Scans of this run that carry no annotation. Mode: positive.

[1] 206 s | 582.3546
89.0585 / 795; 133.0846 / 1000; 177.1119 / 654; 199.1234 / 285; 221.1384 / 374
243.1533 / 298; 265.1613 / 159; 267.1572 / 268; 337.1034 / 175; 579.3480 / 151

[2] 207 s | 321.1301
123.0388 / 163; 143.0382 / 136; 186.1254 / 112; 188.9840 / 121; 214.1236 / 133
231.1190 / 112; 274.1349 / 115; 319.1084 / 166; 319.1616 / 175; 321.1318 / 1000

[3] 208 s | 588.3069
147.0422 / 47; 206.1168 / 135; 211.1233 / 54; 285.1604 / 65; 343.1646 / 1000
344.1709 / 426; 442.2694 / 220; 443.2729 / 57; 467.2384 / 54; 588.3050 / 101

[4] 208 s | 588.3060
164.0695 / 50; 206.1176 / 149; 211.1210 / 55; 285.1588 / 93; 343.1652 / 1000
344.1715 / 329; 442.2686 / 266; 443.2754 / 62; 466.2321 / 50; 588.3070 / 120

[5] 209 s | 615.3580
89.0577 / 785; 133.0851 / 1000; 177.1119 / 505; 178.1115 / 161; 221.1375 / 134
233.0746 / 146; 337.1035 / 185; 612.3019 / 659; 613.2420 / 146; 613.3043 / 554

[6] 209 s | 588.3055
206.1169 / 301; 211.1228 / 47; 277.1905 / 150; 343.1651 / 1000; 344.1697 / 212
424.2586 / 126; 442.2692 / 218; 443.2721 / 66; 466.2332 / 53

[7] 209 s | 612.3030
89.0579 / 72; 133.0873 / 104; 206.1171 / 42; 337.1087 / 61; 365.1404 / 52
581.3000 / 30; 609.2925 / 113; 609.8003 / 60; 610.2910 / 92; 612.3061 / 1000

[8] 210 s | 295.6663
83.0827 / 80; 107.0485 / 1000; 108.0533 / 75; 124.0742 / 126; 125.0829 / 61
126.0903 / 93; 133.0667 / 61; 147.0422 / 201; 206.1168 / 410; 209.1148 / 99

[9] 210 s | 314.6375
105.0325 / 104; 149.0588 / 1000; 150.0624 / 75

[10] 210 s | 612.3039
133.0876 / 31; 206.1195 / 33; 277.1944 / 28; 337.1086 / 25; 424.2572 / 25
468.0190 / 23; 609.2943 / 60; 609.7969 / 60; 610.2930 / 95; 612.3051 / 1000

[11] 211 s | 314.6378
105.0321 / 94; 149.0587 / 1000; 150.0614 / 92

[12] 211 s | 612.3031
133.0844 / 74; 167.0690 / 57; 172.1150 / 54; 181.0494 / 63; 213.1241 / 53
315.1176 / 66; 609.2343 / 58; 609.3159 / 92; 610.2806 / 72; 612.3027 / 1000

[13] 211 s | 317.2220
105.0325 / 107; 149.0586 / 1000; 150.0627 / 161; 151.0636 / 54; 317.2209 / 224

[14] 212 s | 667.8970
133.0838 / 437; 323.1895 / 343; 337.1005 / 339; 338.1106 / 385; 353.1557 / 259
656.9113 / 263; 659.3782 / 385; 665.4316 / 305; 666.3145 / 246; 667.8918 / 1000

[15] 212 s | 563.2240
133.0863 / 81; 153.1032 / 106; 249.1092 / 161; 249.1411 / 112; 337.1050 / 1000
338.1200 / 104; 351.2144 / 132; 461.1484 / 87; 506.2659 / 98; 532.1953 / 89

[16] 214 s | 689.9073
89.0573 / 565; 133.0869 / 513; 177.1102 / 478; 183.1033 / 548; 365.1312 / 426
371.2422 / 435; 375.1772 / 539; 678.4296 / 496; 687.3346 / 435; 689.9059 / 1000

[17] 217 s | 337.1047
105.0323 / 10; 177.0880 / 9; 211.1189 / 9; 225.7757 / 10; 251.1004 / 9
277.1093 / 10; 327.8675 / 9; 335.1432 / 14; 335.1809 / 123; 337.1039 / 1000

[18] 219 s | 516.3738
133.0819 / 262; 177.1106 / 163; 185.1007 / 196; 229.1361 / 181; 309.2031 / 235
417.2985 / 148; 513.6234 / 301; 514.1714 / 160; 514.2688 / 166; 516.3736 / 1000

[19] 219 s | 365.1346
144.0757 / 26; 145.0971 / 33; 209.0912 / 25; 257.1276 / 33; 286.1403 / 27
327.1864 / 27; 342.6772 / 25; 346.1600 / 42; 363.1771 / 54; 365.1338 / 1000

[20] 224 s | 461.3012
84.0777 / 113; 161.1094 / 78; 233.0741 / 295; 234.0767 / 86; 251.1742 / 130
415.3008 / 562; 416.2912 / 86; 444.2798 / 93; 459.2074 / 83; 461.3007 / 1000

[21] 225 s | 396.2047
119.0481 / 131; 147.0433 / 1000; 148.0455 / 114; 206.1166 / 271; 277.1923 / 190

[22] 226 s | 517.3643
121.1010 / 69; 128.0655 / 97; 130.0878 / 135; 136.9302 / 80; 147.1148 / 155
295.2058 / 92; 371.2632 / 81; 434.6707 / 71; 462.2661 / 69; 517.3626 / 1000

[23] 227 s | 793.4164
147.0426 / 106; 206.1173 / 632; 207.1207 / 115; 277.1899 / 329; 645.3637 / 254
646.3683 / 157; 647.3798 / 747; 648.3818 / 300; 791.4016 / 300; 793.4173 / 1000

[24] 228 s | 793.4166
206.1170 / 1000; 207.1208 / 131; 277.1910 / 355; 278.1915 / 109; 629.3704 / 563
630.3661 / 193; 645.3674 / 134; 647.3810 / 745; 648.3802 / 234; 793.4205 / 269

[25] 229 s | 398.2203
107.0476 / 1000; 108.0511 / 137; 147.0435 / 328; 149.0560 / 312; 206.1164 / 926
207.1177 / 119; 277.1946 / 223; 324.1948 / 615; 324.6953 / 223; 398.2169 / 620

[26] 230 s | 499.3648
112.0846 / 676; 216.1447 / 63; 261.1100 / 562; 262.1072 / 71; 287.1753 / 75
345.1416 / 188; 349.0510 / 81; 353.1485 / 84; 363.1497 / 194; 499.3627 / 1000

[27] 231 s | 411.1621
141.0884 / 131; 149.0923 / 251; 157.0837 / 161; 204.0893 / 112; 312.0716 / 131
337.0926 / 109; 355.1817 / 123; 409.0926 / 167; 409.2575 / 251; 411.1639 / 1000

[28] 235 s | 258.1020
105.0308 / 203; 106.0358 / 137; 163.0721 / 227; 164.0782 / 174; 179.0019 / 86
197.0104 / 206; 209.0645 / 81; 215.0197 / 264; 249.1021 / 106; 258.1008 / 1000

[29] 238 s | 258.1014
105.0324 / 345; 160.9913 / 121; 163.0733 / 263; 164.0785 / 233; 178.9996 / 202
197.0124 / 547; 197.0838 / 287; 206.0880 / 318; 215.0218 / 659; 258.1015 / 1000

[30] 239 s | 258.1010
105.0314 / 209; 117.0891 / 110; 163.0743 / 241; 164.0767 / 185; 179.0003 / 245
197.0114 / 366; 197.0825 / 207; 206.0883 / 170; 215.0222 / 556; 258.1005 / 1000

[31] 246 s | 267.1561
109.0267 / 56; 132.0895 / 38; 138.0110 / 40; 150.0958 / 45; 154.1189 / 41
208.1082 / 47; 216.8073 / 40; 250.1473 / 49; 253.0541 / 38; 267.1568 / 1000

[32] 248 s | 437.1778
235.1349 / 198; 317.1386 / 159; 365.2771 / 168; 377.1516 / 176; 401.3019 / 142
435.1160 / 151; 435.1612 / 1000; 435.2339 / 186; 435.2677 / 269; 437.1799 / 861

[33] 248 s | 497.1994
117.0655 / 52; 175.1150 / 41; 259.0927 / 1000; 260.0953 / 152; 261.1098 / 418
262.1105 / 95; 437.1826 / 48; 495.2535 / 43; 497.1976 / 264

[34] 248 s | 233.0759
105.0313 / 143; 118.9162 / 38; 123.1161 / 40; 155.0823 / 42; 180.0562 / 54
197.0160 / 62; 215.0227 / 66; 218.0705 / 37; 222.0764 / 37; 233.0771 / 1000

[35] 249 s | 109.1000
81.0635 / 50; 96.0142 / 100; 109.0991 / 1000

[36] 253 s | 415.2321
99.0441 / 181; 125.0988 / 194; 149.0587 / 188; 171.0984 / 177; 189.1098 / 434
190.1213 / 181; 216.1064 / 295; 227.1285 / 267; 413.2299 / 347; 415.2342 / 1000

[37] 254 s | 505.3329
149.0590 / 66; 155.1001 / 66; 187.1536 / 55; 227.1258 / 87; 233.0771 / 85
485.3175 / 60; 503.1934 / 77; 503.2668 / 63; 503.3059 / 141; 505.3361 / 1000

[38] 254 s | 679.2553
130.0789 / 47; 325.1939 / 45; 337.1026 / 468; 338.1079 / 117; 365.0935 / 62
365.1367 / 1000; 366.1397 / 323; 479.8197 / 45; 560.2505 / 47; 677.3833 / 48

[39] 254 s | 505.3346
261.1098 / 38; 307.1637 / 35; 391.2159 / 29; 476.3090 / 28; 485.3570 / 36
486.3073 / 48; 502.2913 / 42; 503.2883 / 77; 503.3372 / 118; 505.3340 / 1000

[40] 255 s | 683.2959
124.0389 / 416; 177.0562 / 177; 221.1283 / 158; 337.1061 / 519; 338.1078 / 273
351.2106 / 161; 365.1368 / 1000; 366.1418 / 1000; 560.2626 / 311; 562.2790 / 208

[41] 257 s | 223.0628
99.0788 / 118; 179.0030 / 180; 191.2048 / 122; 194.9933 / 135; 207.0317 / 143
208.0282 / 127; 209.0103 / 122; 210.0170 / 131; 217.0816 / 122; 223.0612 / 1000

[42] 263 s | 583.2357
143.0839 / 81; 201.1296 / 48; 267.1571 / 64; 403.1787 / 85; 463.1963 / 48
523.2155 / 172; 580.3510 / 49; 581.3337 / 40; 581.3680 / 90; 583.2380 / 1000

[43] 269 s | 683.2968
124.0376 / 551; 337.1019 / 343; 338.1089 / 256; 353.0990 / 1000; 354.1032 / 181
365.1292 / 426; 366.1380 / 603; 367.1476 / 133; 560.2568 / 339; 683.2924 / 318

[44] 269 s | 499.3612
95.0507 / 156; 112.0854 / 428; 125.0589 / 195; 201.1262 / 108; 217.1260 / 131
261.1103 / 505; 277.1890 / 131; 388.2819 / 169; 497.2807 / 141; 499.3628 / 1000

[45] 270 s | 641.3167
211.1438 / 138; 285.1286 / 148; 301.1569 / 803; 429.1638 / 366; 431.1950 / 194
516.2395 / 640; 517.2491 / 163; 638.3220 / 160; 639.3057 / 1000; 641.3185 / 646

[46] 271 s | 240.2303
85.1074 / 55; 105.0316 / 517; 117.0885 / 136; 163.0734 / 1000; 164.0834 / 130
179.0430 / 55; 195.1408 / 58; 221.1567 / 62; 223.1059 / 55; 240.2329 / 550

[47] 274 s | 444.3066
84.0789 / 166; 98.0973 / 333; 187.1064 / 313; 233.0764 / 185; 301.2465 / 343
302.2487 / 177; 327.2281 / 1000; 328.2360 / 153; 442.2312 / 174; 444.3044 / 591

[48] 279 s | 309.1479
107.0844 / 164; 131.0481 / 132; 137.0570 / 129; 161.0539 / 129; 162.0647 / 225
173.0950 / 143; 267.0994 / 161; 291.1993 / 135; 307.1902 / 193; 309.1494 / 1000

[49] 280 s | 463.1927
233.0817 / 46; 266.1744 / 42; 341.1632 / 52; 347.1081 / 124; 348.1155 / 64
443.2577 / 40; 445.2581 / 50; 461.2652 / 82; 461.3301 / 44; 463.1919 / 1000

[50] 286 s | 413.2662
159.1122 / 85; 183.1431 / 70; 252.2299 / 156; 262.1296 / 74; 368.3186 / 80
377.2343 / 74; 393.2607 / 100; 411.2453 / 133; 411.2926 / 102; 413.2691 / 1000

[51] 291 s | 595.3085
249.1113 / 83; 307.0928 / 106; 308.1046 / 126; 309.1741 / 88; 409.2177 / 93
592.4026 / 120; 593.3259 / 171; 593.3531 / 154; 593.3781 / 149; 595.3104 / 1000

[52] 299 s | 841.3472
325.2483 / 80; 411.2499 / 74; 426.2531 / 167; 426.7519 / 95; 445.2261 / 73
541.2422 / 70; 602.3748 / 102; 721.3053 / 120; 781.3250 / 187; 841.3511 / 1000

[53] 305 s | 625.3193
125.0967 / 14; 211.0951 / 23; 249.1120 / 15; 381.1331 / 23; 437.1522 / 14
437.2166 / 123; 438.2192 / 55; 622.0259 / 38; 623.0271 / 14; 625.3209 / 1000

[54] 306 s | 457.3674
133.0996 / 379; 135.1160 / 330; 175.1464 / 397; 189.1626 / 481; 201.1616 / 330
205.1557 / 583; 233.1879 / 583; 421.3426 / 640; 439.3561 / 817; 457.3700 / 1000

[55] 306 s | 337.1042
85.0265 / 7; 107.0868 / 8; 122.0962 / 13; 190.0512 / 7; 215.1448 / 9
219.2070 / 8; 283.0552 / 12; 335.1691 / 9; 335.2191 / 160; 337.1042 / 1000

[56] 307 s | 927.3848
305.1890 / 57; 365.2116 / 76; 567.2512 / 67; 627.2787 / 64; 807.3405 / 71
867.3664 / 195; 868.3658 / 71; 923.0179 / 177; 924.0181 / 81; 927.3840 / 1000

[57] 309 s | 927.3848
305.1882 / 63; 425.2349 / 52; 687.2942 / 55; 747.3157 / 47; 807.3453 / 100
867.3653 / 185; 868.3655 / 74; 923.0104 / 200; 924.0043 / 126; 927.3873 / 1000

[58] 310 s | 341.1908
105.0333 / 108; 105.0739 / 46; 124.0354 / 54; 163.0737 / 659; 240.0149 / 67
269.1324 / 64; 285.1283 / 66; 339.1151 / 78; 339.2460 / 38; 341.1927 / 1000

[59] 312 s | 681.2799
124.0381 / 464; 337.1057 / 318; 338.1069 / 132; 365.1338 / 704; 366.1378 / 128
558.2474 / 112; 679.3239 / 115; 679.3699 / 90; 679.4601 / 1000; 681.2822 / 100

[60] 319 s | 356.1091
105.0318 / 167; 149.0585 / 1000; 197.0118 / 52; 215.0251 / 56; 215.1777 / 50
356.1089 / 240

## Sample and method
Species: Homo sapiens
Acquired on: maXis
Preparation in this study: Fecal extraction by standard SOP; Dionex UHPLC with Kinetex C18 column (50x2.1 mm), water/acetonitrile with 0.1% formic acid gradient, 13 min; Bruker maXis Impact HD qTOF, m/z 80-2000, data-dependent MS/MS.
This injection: material: feces
Dataset: Danone fermentation study
MassIVE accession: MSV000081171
